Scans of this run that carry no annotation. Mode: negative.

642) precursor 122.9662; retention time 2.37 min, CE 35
56.9945:69 58.0285:17 59.9841:21 61.0452:12 81.0445:100 82.0285:33 96.0441:17 97.0282:26 99.9895:13

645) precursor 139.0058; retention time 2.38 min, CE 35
96.9588:100 139.0060:40

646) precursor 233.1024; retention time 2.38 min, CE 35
81.0333:17 83.0489:100 127.0389:3 145.0496:9 233.1025:8

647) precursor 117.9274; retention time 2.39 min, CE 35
65.9973:2 79.9437:2 91.0289:3 100.9247:21 117.9275:100

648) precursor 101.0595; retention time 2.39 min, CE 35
56.9945:2 57.0333:1 58.0286:1 60.9919:1 101.0595:100

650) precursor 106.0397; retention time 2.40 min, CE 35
59.9953:3 64.0180:10 65.0133:14 79.0289:1 106.0398:100

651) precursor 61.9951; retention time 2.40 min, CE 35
60.9918:1 61.9871:100 61.9952:41

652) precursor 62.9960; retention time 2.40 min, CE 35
60.9918:1 62.9961:100

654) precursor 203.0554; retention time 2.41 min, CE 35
71.0126:4 73.0282:100 83.0126:81 83.0489:3 99.0075:4 101.0232:70 127.0026:23 203.0555:17

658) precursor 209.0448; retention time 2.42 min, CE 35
61.9871:7 120.0205:3 121.0283:100 141.0005:2 209.0448:13

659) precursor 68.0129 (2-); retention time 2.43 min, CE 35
50.0024:33 50.7501:1 51.7301:2 53.1363:2 53.7593:1 63.5050:1 65.9973:3 66.2040:2 68.0129:100 69.7725:2 70.8881:2 72.1081:2 75.3169:2 75.3244:2 90.7393:2 91.7051:1 122.4706:2

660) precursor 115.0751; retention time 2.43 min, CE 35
69.0245:2 71.0125:3 71.0489:2 73.0394:3 74.9926:2 78.9137:2 97.9300:14 113.0684:2 115.0752:100

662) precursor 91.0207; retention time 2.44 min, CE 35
59.9660:12 74.9895:100 75.9609:7 91.0208:31

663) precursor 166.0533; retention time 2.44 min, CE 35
79.9561:47 80.9639:4 166.0534:100

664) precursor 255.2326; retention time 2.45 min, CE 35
255.2327:100

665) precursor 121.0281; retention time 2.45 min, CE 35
65.9972:20 69.0655:4 72.0943:4 93.0333:30 94.9919:5 121.0283:100

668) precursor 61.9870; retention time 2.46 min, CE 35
60.9919:1 61.9871:100 61.9951:40

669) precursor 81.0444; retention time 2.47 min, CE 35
64.0181:5 65.0133:17 81.0446:100

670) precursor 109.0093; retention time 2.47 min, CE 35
50.0024:4 58.0286:6 64.0180:4 65.0132:5 67.0289:100 68.0128:11 68.9480:2 81.0445:2 82.0285:23 89.0031:11 109.0094:39

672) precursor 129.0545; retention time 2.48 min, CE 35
52.3531:96 55.2118:87 106.3029:100

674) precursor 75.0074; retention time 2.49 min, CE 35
59.9660:100 75.0075:39

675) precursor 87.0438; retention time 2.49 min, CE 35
56.8426:3 56.9487:2 59.7270:2 75.3936:3 87.0439:100

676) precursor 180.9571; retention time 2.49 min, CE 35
74.9925:100 75.9933:2 78.9579:3 109.0285:3 137.0230:2 140.9644:47 158.9752:14 180.9573:6

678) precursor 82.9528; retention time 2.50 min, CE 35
66.9580:5 82.9529:100

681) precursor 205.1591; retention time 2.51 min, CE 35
56.9946:8 59.9840:1 79.9560:1 96.9587:1 166.0534:4 189.1273:1 205.1592:100

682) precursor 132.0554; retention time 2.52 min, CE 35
64.0180:7 65.0132:13 67.0290:77 77.0133:9 80.0132:5 81.0446:27 91.0289:100 93.0003:7 100.1213:5 105.0447:33 122.0707:5 126.8871:5 132.0557:95

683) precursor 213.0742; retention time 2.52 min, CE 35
63.9612:9 64.9690:19 65.9684:2 66.9647:1 92.0493:3 93.0527:3 136.0428:2 137.0462:2 141.0006:3 142.0040:5 146.0964:1 147.0999:7 148.1123:1 149.1155:11 156.0116:1 157.0152:2 213.0780:100

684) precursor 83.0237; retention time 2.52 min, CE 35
66.9580:32 83.0238:100

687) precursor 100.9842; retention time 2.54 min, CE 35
56.9945:100 58.0286:12 60.9919:45 65.9695:12 65.9944:12 74.9925:31 75.0977:11 80.0997:11 84.9500:18

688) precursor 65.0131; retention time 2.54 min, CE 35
60.8869:1 65.0133:100

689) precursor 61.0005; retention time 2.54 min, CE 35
60.9918:100

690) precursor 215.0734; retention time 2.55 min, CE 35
64.9690:1 65.9570:11 66.9648:24 92.0492:3 93.0526:3 93.9757:1 126.1410:1 137.0260:1 138.0386:3 139.0418:1 142.9963:4 143.0023:1 143.9997:5 144.0078:4 147.0998:9 148.9606:1 149.1154:12 158.0073:1 159.0107:3 159.0180:1 171.0188:1 215.0734:100

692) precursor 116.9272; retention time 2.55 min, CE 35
90.0084:1 99.9245:19 116.9273:100

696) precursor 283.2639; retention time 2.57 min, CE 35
283.2640:100

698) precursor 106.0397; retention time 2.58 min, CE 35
59.9953:3 64.0181:10 65.0133:13 66.9783:1 79.0290:1 106.0399:100

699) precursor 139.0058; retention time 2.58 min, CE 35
96.9588:100 115.9194:3 139.0060:38

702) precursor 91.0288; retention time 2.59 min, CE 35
50.0024:10 59.9660:16 74.9895:100 75.9609:17 76.9688:2 91.0289:39

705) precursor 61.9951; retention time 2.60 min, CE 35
60.9919:1 61.9871:100 61.9952:45

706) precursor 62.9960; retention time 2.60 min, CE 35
60.9918:1 62.9961:100

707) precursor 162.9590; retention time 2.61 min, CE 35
56.9945:100 65.0133:3 82.0397:6 120.0437:2 120.0555:3 121.0395:3 121.0508:26 122.9664:42 135.0440:2 136.0507:6 140.9771:31 162.9590:8

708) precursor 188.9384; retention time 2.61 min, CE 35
56.9946:86 59.9841:15 65.0133:2 73.0283:2 82.9529:4 83.0490:3 85.0082:4 87.0075:2 102.0549:2 105.0146:9 106.0398:3 120.0554:2 128.9981:3 147.0668:2 162.9590:4 169.0112:2 188.9387:100

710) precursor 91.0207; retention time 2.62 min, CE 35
50.0024:11 59.9660:15 74.9895:100 75.9609:16 91.0208:54

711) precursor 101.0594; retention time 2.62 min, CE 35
56.9945:24 58.0285:6 60.9919:13 61.9871:5 69.0829:3 74.9925:5 77.9689:3 84.9500:4 85.0404:3 96.8697:3 101.0595:100

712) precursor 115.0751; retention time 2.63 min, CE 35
51.0269:4 68.9238:5 68.9430:4 71.0126:6 71.0490:10 73.0395:9 82.1188:5 85.0283:4 97.9300:30 99.0446:4 115.0752:100

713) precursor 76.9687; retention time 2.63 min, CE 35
59.9660:3 59.9840:3 76.9688:100

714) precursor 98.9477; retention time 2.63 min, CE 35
52.9317:1 69.0281:1 82.9528:2 98.9478:100

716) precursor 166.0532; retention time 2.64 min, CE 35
79.9561:48 80.9639:4 166.0534:100

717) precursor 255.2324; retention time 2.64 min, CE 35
255.2327:100

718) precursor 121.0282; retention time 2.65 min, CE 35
51.9704:4 56.0809:4 65.9972:21 66.0212:4 93.0332:27 94.9920:5 101.9702:3 121.0283:100

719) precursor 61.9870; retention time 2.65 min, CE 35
60.9919:1 61.9871:100 61.9952:42

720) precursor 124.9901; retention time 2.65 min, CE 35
79.9561:3 96.9588:100 124.9902:45

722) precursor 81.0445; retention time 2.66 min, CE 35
64.0180:5 65.0133:20 81.0445:100

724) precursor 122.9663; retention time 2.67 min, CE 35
56.9945:67 58.0286:18 59.9840:20 64.0180:16 69.0639:13 72.0923:10 72.0979:11 81.0445:100 82.0286:26 82.9530:11 95.0126:9 111.8616:12

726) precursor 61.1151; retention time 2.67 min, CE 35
60.9918:100

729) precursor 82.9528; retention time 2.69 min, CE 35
66.9579:5 82.9528:100

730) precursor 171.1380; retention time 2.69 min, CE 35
65.0132:20 79.9561:20 80.9639:5 83.0489:4 89.0131:11 96.9588:27 97.0282:6 99.0437:4 105.0444:11 106.0052:4 106.0398:5 107.0490:20 118.0396:5 127.0752:14 127.1115:8 129.0445:6 130.0398:12 144.0556:27 171.1381:100

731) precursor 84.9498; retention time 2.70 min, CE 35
68.9550:5 84.9499:100

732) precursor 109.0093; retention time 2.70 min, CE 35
50.0023:4 58.0286:9 64.0180:4 65.0132:5 67.0289:100 68.0129:9 81.0446:2 82.0285:23 83.0126:5 89.0032:7 109.0094:26

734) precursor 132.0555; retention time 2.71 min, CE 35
64.0179:6 64.0486:6 65.0133:14 67.0289:54 76.0106:7 77.0133:11 81.0444:15 91.0289:100 92.9999:14 105.0446:28 132.0556:84

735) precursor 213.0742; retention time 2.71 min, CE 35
63.9612:10 64.9690:21 65.9684:1 66.9648:1 92.0493:3 93.0527:4 136.0428:3 137.0462:1 141.0005:4 142.0041:5 146.0967:1 147.0999:7 148.1124:1 149.1155:12 156.0116:2 157.0152:3 213.0780:100

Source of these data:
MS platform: Q Exactive
Method: HILIC negative mode DDA
Run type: blank
Title: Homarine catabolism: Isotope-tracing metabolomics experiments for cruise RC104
